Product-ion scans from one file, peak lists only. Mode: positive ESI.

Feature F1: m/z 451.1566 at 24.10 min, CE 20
Top, above 50% of base peak | 428.141
High, 20-50% | 446.151
Mid, 5-20% | 80.948, 404.704, 410.130, 427.719, 451.157
Low, below 5% | 107.967, 348.184, 413.381, 428.176, 428.718, 442.156, 446.115

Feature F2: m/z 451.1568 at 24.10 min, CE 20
Top, above 50% of base peak | 428.141
High, 20-50% | 446.152
Mid, 5-20% | 80.948, 404.704, 410.129, 427.719, 451.158
Low, below 5% | 87.988, 90.977, 280.285, 313.700, 374.711, 428.172, 428.717

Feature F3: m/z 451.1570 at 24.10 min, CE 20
Top, above 50% of base peak | 428.141, 446.151
Mid, 5-20% | 80.948, 82.945, 404.703, 410.130, 427.718, 451.158
Low, below 5% | 51.078, 104.957, 141.031, 428.177, 429.136, 432.146

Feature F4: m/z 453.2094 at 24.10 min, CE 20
Top, above 50% of base peak | 453.210
Mid, 5-20% | 430.138, 448.146
Low, below 5% | 129.960, 162.848, 230.971, 251.900, 254.960, 264.831, 309.332, 315.835, 332.174, 360.659, 400.173

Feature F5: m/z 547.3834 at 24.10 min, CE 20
Top, above 50% of base peak | 547.382
Mid, 5-20% | 89.060, 133.086, 177.113, 282.161, 357.147, 382.449, 452.308, 460.117, 461.116, 478.128, 514.795, 530.376
Low, below 5% | 195.123

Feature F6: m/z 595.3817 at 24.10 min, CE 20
Top, above 50% of base peak | 595.382
Mid, 5-20% | 178.225
Low, below 5% | 60.963, 65.967, 84.907, 89.060, 151.854, 472.105, 517.202, 556.555

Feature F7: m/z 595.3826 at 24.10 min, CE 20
Top, above 50% of base peak | 595.382
Low, below 5% | 59.030, 63.959, 71.105, 75.015, 95.106, 404.030, 491.002

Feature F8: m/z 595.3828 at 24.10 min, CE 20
Top, above 50% of base peak | 595.383
Low, below 5% | 81.982, 137.032, 182.830, 205.049, 279.254, 336.316, 389.906, 461.336, 487.809, 533.774, 536.068, 547.504, 550.791

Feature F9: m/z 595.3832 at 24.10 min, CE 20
Top, above 50% of base peak | 595.383
Low, below 5% | 89.060, 133.086, 176.985, 178.032, 205.956, 261.131, 263.255, 284.929, 296.204, 314.685, 342.122, 364.259, 593.555

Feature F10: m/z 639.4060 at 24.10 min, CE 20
Top, above 50% of base peak | 639.408
Mid, 5-20% | 124.030, 133.086, 259.030, 306.883, 311.296, 432.383
Low, below 5% | 74.092, 198.814, 228.111, 239.867, 349.801, 350.353, 582.407

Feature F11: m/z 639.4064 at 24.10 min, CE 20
Top, above 50% of base peak | 639.407
Mid, 5-20% | 89.060, 123.977, 133.086, 161.006, 177.112, 178.213, 226.954, 244.904, 274.332, 311.052, 440.655, 554.302
Low, below 5% | 142.867

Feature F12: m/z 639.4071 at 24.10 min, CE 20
Top, above 50% of base peak | 639.409
Mid, 5-20% | 178.226
Low, below 5% | 120.104, 135.924, 139.920, 143.095, 205.031, 278.019, 294.289, 447.058, 498.925, 599.191

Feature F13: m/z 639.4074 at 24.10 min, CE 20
Top, above 50% of base peak | 639.408
Low, below 5% | 73.069, 112.082, 173.054, 211.806, 229.754, 283.263, 350.128, 375.204, 375.747, 484.690, 517.161, 571.610, 618.788

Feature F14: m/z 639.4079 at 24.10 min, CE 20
Top, above 50% of base peak | 639.408
Mid, 5-20% | 89.060, 90.977, 225.122, 397.112
Low, below 5% | 75.071, 99.061, 102.900, 141.895, 311.294, 425.876, 470.774, 583.204, 618.316

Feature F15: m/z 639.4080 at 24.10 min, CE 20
Top, above 50% of base peak | 639.408
Mid, 5-20% | 89.060, 369.665, 557.999, 563.702
Low, below 5% | 72.932, 112.843, 127.111, 137.887, 197.111, 456.699, 500.959

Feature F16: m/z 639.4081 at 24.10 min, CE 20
Top, above 50% of base peak | 639.407
Mid, 5-20% | 242.973, 427.326, 618.895
Low, below 5% | 80.948, 130.143, 184.058, 186.856, 288.922, 342.973, 423.855, 427.085, 436.382, 620.771

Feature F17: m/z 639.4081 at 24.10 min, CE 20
Top, above 50% of base peak | 639.409
Low, below 5% | 56.969, 89.060, 150.834, 168.944, 177.112, 193.174, 237.882, 243.146, 292.882, 329.227, 329.312, 371.272, 431.018

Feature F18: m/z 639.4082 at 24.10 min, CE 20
Top, above 50% of base peak | 639.408
Mid, 5-20% | 66.032, 66.050, 80.948, 89.060, 143.879, 222.124, 222.136, 230.052, 295.192, 328.765, 367.296
Low, below 5% | 196.106, 461.195

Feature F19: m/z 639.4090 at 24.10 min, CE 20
Top, above 50% of base peak | 639.409
Low, below 5% | 61.064, 89.060, 119.009, 305.159, 357.232, 432.461, 460.679, 511.897, 525.154, 566.130

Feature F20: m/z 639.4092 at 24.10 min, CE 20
Top, above 50% of base peak | 639.409
Mid, 5-20% | 133.086, 178.226, 305.158, 403.285
Low, below 5% | 120.017, 260.100, 266.302, 305.937, 441.820, 458.651, 491.085, 507.437, 621.039

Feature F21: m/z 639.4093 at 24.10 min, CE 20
Top, above 50% of base peak | 639.409
Mid, 5-20% | 178.228
Low, below 5% | 60.089, 99.105, 127.010, 182.021, 211.240, 223.260, 268.742, 304.894, 361.902, 542.540, 559.031, 626.260

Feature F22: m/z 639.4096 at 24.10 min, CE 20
Top, above 50% of base peak | 639.409
Mid, 5-20% | 102.054, 159.831, 165.899, 165.950, 172.930, 181.215, 224.785, 251.727, 445.693, 575.634
Low, below 5% | 51.012, 198.996, 584.151

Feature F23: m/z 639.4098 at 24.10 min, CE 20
Top, above 50% of base peak | 639.409
Low, below 5% | 82.055, 133.086, 200.092, 214.918, 234.124, 254.251, 275.145, 297.697, 336.120, 432.527, 450.347, 523.365, 530.969

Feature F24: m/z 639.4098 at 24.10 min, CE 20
Top, above 50% of base peak | 639.409
Mid, 5-20% | 89.060, 133.086
Low, below 5% | 119.990, 178.215, 226.990, 258.720, 336.296, 398.207, 406.775, 601.271, 623.236

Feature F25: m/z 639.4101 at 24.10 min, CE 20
Top, above 50% of base peak | 639.409
Low, below 5% | 163.195, 218.888, 261.823, 298.314, 300.261, 305.158, 349.869, 368.677, 378.168, 609.300

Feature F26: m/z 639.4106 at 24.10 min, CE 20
Top, above 50% of base peak | 639.409
Mid, 5-20% | 89.060, 133.086, 268.311, 337.857
Low, below 5% | 91.927, 192.870, 200.862, 410.893, 429.810, 443.817, 445.021, 589.822, 631.404

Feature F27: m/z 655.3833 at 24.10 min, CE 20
Top, above 50% of base peak | 655.383
Mid, 5-20% | 178.229, 300.913, 368.668, 612.248
Low, below 5% | 56.968, 96.063, 119.857, 142.022, 477.867

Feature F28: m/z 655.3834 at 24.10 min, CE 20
Top, above 50% of base peak | 655.384
Mid, 5-20% | 89.060, 133.086, 290.764, 334.748, 378.683, 423.031, 626.756
Low, below 5% | 54.923, 85.102, 219.743

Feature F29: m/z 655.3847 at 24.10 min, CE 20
Top, above 50% of base peak | 655.383
Mid, 5-20% | 99.902, 104.059, 133.086, 196.964, 210.007, 248.305, 317.104, 476.078, 484.027, 518.766, 566.500
Low, below 5% | 136.877, 636.250

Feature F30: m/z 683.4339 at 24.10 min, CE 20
Top, above 50% of base peak | 683.434
Mid, 5-20% | 57.955, 89.060, 180.891, 185.861, 200.913, 265.129, 343.220, 420.034, 649.614, 671.497
Low, below 5% | 99.957, 278.070, 517.310

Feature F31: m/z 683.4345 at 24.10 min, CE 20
Top, above 50% of base peak | 683.434
High, 20-50% | 429.090
Mid, 5-20% | 143.855, 183.096, 202.887, 358.094, 359.031, 360.356, 663.928
Low, below 5% | 140.059, 295.106, 367.764, 450.898, 502.789

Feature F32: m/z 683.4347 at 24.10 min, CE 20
Top, above 50% of base peak | 683.435
Mid, 5-20% | 89.060, 154.092, 173.881, 178.225, 192.910, 197.932, 237.921, 326.088, 435.467, 519.720, 522.916, 541.080
Low, below 5% | 292.366

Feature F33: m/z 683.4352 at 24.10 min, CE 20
Top, above 50% of base peak | 683.435
Mid, 5-20% | 175.992, 178.215, 426.488, 433.291, 463.211, 548.883, 604.953, 660.209
Low, below 5% | 59.914, 67.888, 77.883, 385.791, 630.388

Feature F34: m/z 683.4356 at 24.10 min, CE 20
Top, above 50% of base peak | 683.435
Mid, 5-20% | 178.225, 210.776, 259.253, 312.873, 349.184, 443.383, 486.413
Low, below 5% | 556.966

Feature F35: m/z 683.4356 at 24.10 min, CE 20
Top, above 50% of base peak | 683.435
Mid, 5-20% | 56.892, 65.970, 81.900, 110.976, 200.087, 366.234, 388.770, 447.515, 607.898
Low, below 5% | 51.919, 77.090, 89.060, 132.880

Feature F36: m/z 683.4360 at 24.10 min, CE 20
Top, above 50% of base peak | 683.435
Mid, 5-20% | 57.075, 80.892, 289.991, 352.773, 357.185, 368.356, 465.812, 485.143, 540.377, 567.496, 575.656, 593.438
Low, below 5% | 200.849

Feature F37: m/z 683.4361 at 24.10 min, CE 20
Top, above 50% of base peak | 683.436
Mid, 5-20% | 76.935, 151.150, 198.255, 226.192, 232.792, 246.215, 382.135, 429.091, 432.424, 448.473, 619.688, 636.125, 668.503

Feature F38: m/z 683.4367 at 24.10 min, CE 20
Top, above 50% of base peak | 683.435
Mid, 5-20% | 89.060, 105.070, 116.898, 145.032, 178.218, 213.155, 224.904, 339.091, 343.191, 389.280, 526.799
Low, below 5% | 138.879

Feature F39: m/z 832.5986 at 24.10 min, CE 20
Top, above 50% of base peak | 101.060
Low, below 5% | 59.049, 88.883, 89.060, 117.091, 159.102, 177.113, 209.999, 217.144, 339.402, 383.197, 434.255, 538.576, 682.496

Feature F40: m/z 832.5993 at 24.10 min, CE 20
Top, above 50% of base peak | 101.060
Mid, 5-20% | 178.227
Low, below 5% | 59.049, 115.076, 117.091, 133.087, 165.852, 175.133, 178.137, 185.779, 214.881, 217.144, 259.267, 788.838

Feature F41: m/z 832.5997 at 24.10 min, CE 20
Top, above 50% of base peak | 101.060
Low, below 5% | 59.049, 89.060, 117.091, 159.102, 175.133, 177.113, 178.230, 217.145, 414.801, 582.572, 726.648, 776.433, 830.385

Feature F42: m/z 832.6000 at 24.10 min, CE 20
Top, above 50% of base peak | 101.060
Low, below 5% | 59.049, 84.986, 117.091, 159.102, 178.226, 363.864, 367.336, 400.785, 436.164, 437.132, 492.759, 569.317, 664.210

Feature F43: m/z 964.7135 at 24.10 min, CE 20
Top, above 50% of base peak | 59.044, 117.086
High, 20-50% | 115.070, 175.128
Mid, 5-20% | 57.028, 99.075, 101.091, 157.117, 233.170
Low, below 5% | 87.039, 133.081, 159.133, 215.160, 291.212

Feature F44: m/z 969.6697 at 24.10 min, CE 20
Top, above 50% of base peak | 969.669
Mid, 5-20% | 89.054, 133.081
Low, below 5% | 59.044, 73.023, 87.039, 117.086, 131.065, 177.107, 184.068, 291.228, 348.957, 366.967, 587.225

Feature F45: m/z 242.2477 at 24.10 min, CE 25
Top, above 50% of base peak | 60.043
High, 20-50% | 242.248
Mid, 5-20% | 57.069, 71.085
Low, below 5% | 85.100, 115.979, 116.974, 131.973, 132.969, 159.969, 160.964, 177.979, 178.975, 200.201

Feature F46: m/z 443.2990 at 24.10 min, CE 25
Top, above 50% of base peak | 443.298
Mid, 5-20% | 90.977, 158.964, 228.998
Low, below 5% | 80.948, 173.078, 178.225, 226.952, 226.998, 229.998, 230.994, 238.908, 247.002, 260.889

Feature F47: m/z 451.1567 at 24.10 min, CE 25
Top, above 50% of base peak | 428.141
High, 20-50% | 446.152
Mid, 5-20% | 80.948, 247.100, 314.848, 348.184, 404.702, 410.131, 451.156
Low, below 5% | 246.092, 405.703, 422.711, 423.135, 427.719

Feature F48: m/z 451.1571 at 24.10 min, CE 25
Top, above 50% of base peak | 428.141, 446.151
Mid, 5-20% | 80.948, 82.945, 90.977, 147.949, 247.100, 348.184, 404.703, 405.126, 410.132, 423.137, 446.186, 451.157

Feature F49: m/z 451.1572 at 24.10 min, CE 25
Top, above 50% of base peak | 428.141, 446.152
High, 20-50% | 451.159
Mid, 5-20% | 80.948, 90.977, 178.228, 314.847, 348.184, 380.403, 404.703, 410.131, 423.136, 428.178, 446.189

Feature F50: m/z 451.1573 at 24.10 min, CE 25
Top, above 50% of base peak | 428.141, 446.151
High, 20-50% | 451.157
Mid, 5-20% | 80.948, 90.977, 191.038, 205.053, 247.100, 260.107, 314.847, 347.307, 410.131, 427.718, 446.186

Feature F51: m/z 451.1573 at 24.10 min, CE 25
Top, above 50% of base peak | 428.141, 446.151
High, 20-50% | 451.156
Mid, 5-20% | 80.948, 90.977, 247.100, 260.107, 348.185, 404.704, 405.701, 410.132, 427.722, 442.155, 446.186

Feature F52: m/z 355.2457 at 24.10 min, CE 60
Top, above 50% of base peak | 218.905, 241.921
High, 20-50% | 80.948, 264.937
Mid, 5-20% | 56.965, 82.945, 84.960, 210.921, 214.873, 215.927, 219.905, 233.938, 252.909, 270.921

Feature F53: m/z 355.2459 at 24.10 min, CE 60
Top, above 50% of base peak | 200.894, 218.905
High, 20-50% | 84.960
Mid, 5-20% | 56.965, 80.948, 190.910, 192.911, 201.895, 210.922, 214.874, 219.905, 222.900, 241.921, 252.910

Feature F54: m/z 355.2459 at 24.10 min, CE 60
Top, above 50% of base peak | 200.894, 218.905
High, 20-50% | 80.948, 84.960, 192.911, 241.920
Mid, 5-20% | 82.945, 174.900, 176.938, 190.910, 201.895, 214.873, 219.905, 223.910

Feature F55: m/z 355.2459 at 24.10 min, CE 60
Top, above 50% of base peak | 200.894, 218.905
High, 20-50% | 80.948
Mid, 5-20% | 82.945, 84.960, 190.910, 192.911, 201.894, 204.888, 210.921, 214.874, 219.905, 241.921, 252.911

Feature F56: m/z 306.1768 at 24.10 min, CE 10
Top, above 50% of base peak | 306.177
Mid, 5-20% | 305.157

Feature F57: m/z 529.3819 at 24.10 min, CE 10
Top, above 50% of base peak | 436.774, 529.382
High, 20-50% | 437.276
Mid, 5-20% | 428.261, 437.777
Low, below 5% | 133.086, 173.078, 221.138, 234.769, 274.313, 277.287, 387.997, 428.762, 471.286

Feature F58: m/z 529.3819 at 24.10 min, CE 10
Top, above 50% of base peak | 436.775, 529.381
High, 20-50% | 437.276
Mid, 5-20% | 173.079, 428.261
Low, below 5% | 133.086, 151.114, 194.074, 197.909, 221.138, 310.831, 428.760, 444.916, 520.869

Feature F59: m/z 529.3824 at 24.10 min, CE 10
Top, above 50% of base peak | 436.774, 529.382
High, 20-50% | 437.276
Mid, 5-20% | 428.262
Low, below 5% | 91.991, 150.973, 165.843, 173.078, 279.784, 323.866, 428.765, 436.739, 465.661, 521.375

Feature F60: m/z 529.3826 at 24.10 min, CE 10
Top, above 50% of base peak | 436.775, 529.381
High, 20-50% | 437.277
Mid, 5-20% | 428.261, 437.779
Low, below 5% | 133.086, 167.864, 173.079, 286.262, 361.182, 425.016, 428.763, 453.429, 495.831

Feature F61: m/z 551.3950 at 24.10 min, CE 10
Top, above 50% of base peak | 458.788, 551.395
High, 20-50% | 459.289
Mid, 5-20% | 450.274, 459.790, 542.882
Low, below 5% | 52.073, 89.060, 93.013, 177.113, 304.028, 386.248, 450.777, 543.381

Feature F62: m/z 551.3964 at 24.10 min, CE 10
Top, above 50% of base peak | 458.788, 551.395
High, 20-50% | 459.289
Mid, 5-20% | 173.078, 178.214, 450.275, 450.776
Low, below 5% | 244.081, 282.904, 285.813, 347.177, 458.507, 460.494, 515.341

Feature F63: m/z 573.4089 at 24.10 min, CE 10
Top, above 50% of base peak | 480.801, 573.408
High, 20-50% | 481.303
Mid, 5-20% | 173.078, 472.287
Low, below 5% | 212.962, 251.766, 269.998, 340.875, 364.152, 365.027, 394.128, 436.886, 476.008

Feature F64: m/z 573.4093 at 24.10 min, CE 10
Top, above 50% of base peak | 480.801, 573.408
High, 20-50% | 481.303
Mid, 5-20% | 173.079, 472.288
Low, below 5% | 133.086, 215.231, 223.982, 321.895, 326.937, 393.200, 403.900, 503.057, 522.263

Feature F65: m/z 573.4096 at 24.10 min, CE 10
Top, above 50% of base peak | 480.801, 573.408
High, 20-50% | 481.303
Low, below 5% | 95.022, 115.958, 215.133, 415.779, 429.261, 436.882, 472.288, 474.709, 511.181, 530.965, 563.420

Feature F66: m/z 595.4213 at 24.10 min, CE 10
Top, above 50% of base peak | 595.421
High, 20-50% | 502.814
Mid, 5-20% | 173.078, 178.214, 503.317
Low, below 5% | 89.884, 151.988, 161.977, 257.082, 274.311, 306.315, 322.812, 352.716, 536.753

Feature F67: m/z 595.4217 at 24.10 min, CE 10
Top, above 50% of base peak | 502.814, 595.421
Mid, 5-20% | 173.078, 178.228, 494.302, 503.314
Low, below 5% | 113.954, 133.151, 143.012, 193.065, 232.866, 254.951, 426.192, 586.907

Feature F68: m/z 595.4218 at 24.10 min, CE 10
Top, above 50% of base peak | 502.814, 595.421
High, 20-50% | 503.315
Mid, 5-20% | 173.078
Low, below 5% | 101.964, 129.142, 260.910, 321.816, 458.773, 464.674, 494.800, 518.598, 565.538, 586.908

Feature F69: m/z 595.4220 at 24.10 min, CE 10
Top, above 50% of base peak | 595.420
High, 20-50% | 502.814, 503.316
Mid, 5-20% | 173.079, 185.949, 562.565
Low, below 5% | 154.033, 161.981, 182.988, 350.261, 418.207, 467.401, 494.804, 544.199

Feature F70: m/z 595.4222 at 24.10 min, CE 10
Top, above 50% of base peak | 595.422
High, 20-50% | 502.815, 503.317
Mid, 5-20% | 173.078
Low, below 5% | 92.941, 107.966, 138.010, 148.173, 198.789, 275.192, 330.943, 505.458, 566.285, 577.479

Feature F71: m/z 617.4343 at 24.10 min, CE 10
Top, above 50% of base peak | 524.827, 617.434
Mid, 5-20% | 185.929, 229.976, 294.312, 302.144, 324.345, 524.259, 525.326, 560.430
Low, below 5% | 62.041, 69.030, 77.013, 366.726

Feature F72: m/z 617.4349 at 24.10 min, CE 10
Top, above 50% of base peak | 617.434
High, 20-50% | 524.827
Mid, 5-20% | 173.079, 503.691, 525.331
Low, below 5% | 88.890, 89.060, 151.822, 268.306, 344.912, 356.160, 378.103, 480.894, 508.989

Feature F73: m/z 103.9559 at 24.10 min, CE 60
Top, above 50% of base peak | 62.929
Mid, 5-20% | 58.065
Low, below 5% | 59.069, 60.033, 80.940

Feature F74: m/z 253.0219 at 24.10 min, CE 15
Top, above 50% of base peak | 184.889, 207.016
Low, below 5% | 80.948, 168.001, 173.078, 211.990, 248.043

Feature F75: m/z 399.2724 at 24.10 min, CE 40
Top, above 50% of base peak | 399.272
Low, below 5% | 57.070, 64.977, 80.948, 89.936, 136.048, 173.078, 178.227, 195.060, 211.025, 226.997, 228.998, 229.037, 230.993

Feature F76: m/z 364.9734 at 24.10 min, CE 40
Top, above 50% of base peak | 228.998
High, 20-50% | 80.948
Mid, 5-20% | 82.945, 90.977, 113.057, 163.028, 173.078, 184.029, 189.043, 198.988, 202.983, 207.054, 211.025, 229.035

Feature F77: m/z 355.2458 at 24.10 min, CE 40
Top, above 50% of base peak | 355.246
High, 20-50% | 228.998
Mid, 5-20% | 80.948, 82.945, 90.977, 113.057, 178.228, 184.889, 218.905, 229.995, 241.921, 308.900, 309.901, 326.910

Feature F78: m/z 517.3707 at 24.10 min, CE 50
Top, above 50% of base peak | 517.370
Mid, 5-20% | 349.182
Low, below 5% | 57.067, 58.958, 71.083, 85.098, 87.041, 89.057, 93.067, 121.062

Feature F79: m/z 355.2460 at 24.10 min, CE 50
Top, above 50% of base peak | 218.905, 241.921
High, 20-50% | 80.948, 264.937
Mid, 5-20% | 82.945, 178.226, 210.922, 214.874, 219.905, 228.998, 229.996, 242.921, 265.936, 308.902

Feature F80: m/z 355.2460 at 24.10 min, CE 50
Top, above 50% of base peak | 200.894, 218.905
High, 20-50% | 80.948, 192.911, 219.905
Mid, 5-20% | 82.945, 84.960, 174.901, 214.873, 228.998, 229.996, 241.920, 252.911, 308.901

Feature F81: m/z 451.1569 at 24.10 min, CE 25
Top, above 50% of base peak | 428.141
High, 20-50% | 446.152
Mid, 5-20% | 80.948, 90.977, 348.186, 387.115, 404.703, 405.128, 410.131, 423.134, 451.156
Low, below 5% | 107.967, 246.091, 247.100

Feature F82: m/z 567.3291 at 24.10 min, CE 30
Top, above 50% of base peak | 567.329
Low, below 5% | 566.337

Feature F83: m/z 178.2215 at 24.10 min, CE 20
Top, above 50% of base peak | 127.980, 154.936, 155.934, 155.975
High, 20-50% | 88.021, 136.925, 137.923
Mid, 5-20% | 109.969, 113.964, 114.971, 132.102, 137.964, 153.937, 172.946

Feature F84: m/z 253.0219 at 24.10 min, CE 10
Top, above 50% of base peak | 207.016
High, 20-50% | 184.889
Mid, 5-20% | 211.990, 253.021
Low, below 5% | 80.948, 230.001, 230.021, 248.043

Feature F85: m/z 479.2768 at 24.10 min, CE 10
Top, above 50% of base peak | 479.277
Low, below 5% | 408.751, 471.821

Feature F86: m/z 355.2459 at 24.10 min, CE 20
Top, above 50% of base peak | 355.246
Low, below 5% | 290.890, 308.900, 309.901, 331.916

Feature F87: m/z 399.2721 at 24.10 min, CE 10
Top, above 50% of base peak | 399.272
Low, below 5% | 199.073, 228.998, 230.993, 262.923, 299.162, 358.151, 376.963

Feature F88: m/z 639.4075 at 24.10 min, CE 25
Top, above 50% of base peak | 639.407
Low, below 5% | 184.072

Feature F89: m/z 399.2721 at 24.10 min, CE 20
Top, above 50% of base peak | 399.272
Low, below 5% | 80.948, 195.060, 199.073, 228.998, 229.996, 230.993, 262.923, 268.984, 299.162, 358.150, 376.963

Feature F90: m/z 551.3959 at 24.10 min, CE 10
Top, above 50% of base peak | 458.788, 551.395
High, 20-50% | 459.290
Mid, 5-20% | 450.275
Low, below 5% | 133.086, 450.776, 542.883

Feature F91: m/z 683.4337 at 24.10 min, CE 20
Top, above 50% of base peak | 683.434
Low, below 5% | 429.088

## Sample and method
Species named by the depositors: Homo sapiens
Study: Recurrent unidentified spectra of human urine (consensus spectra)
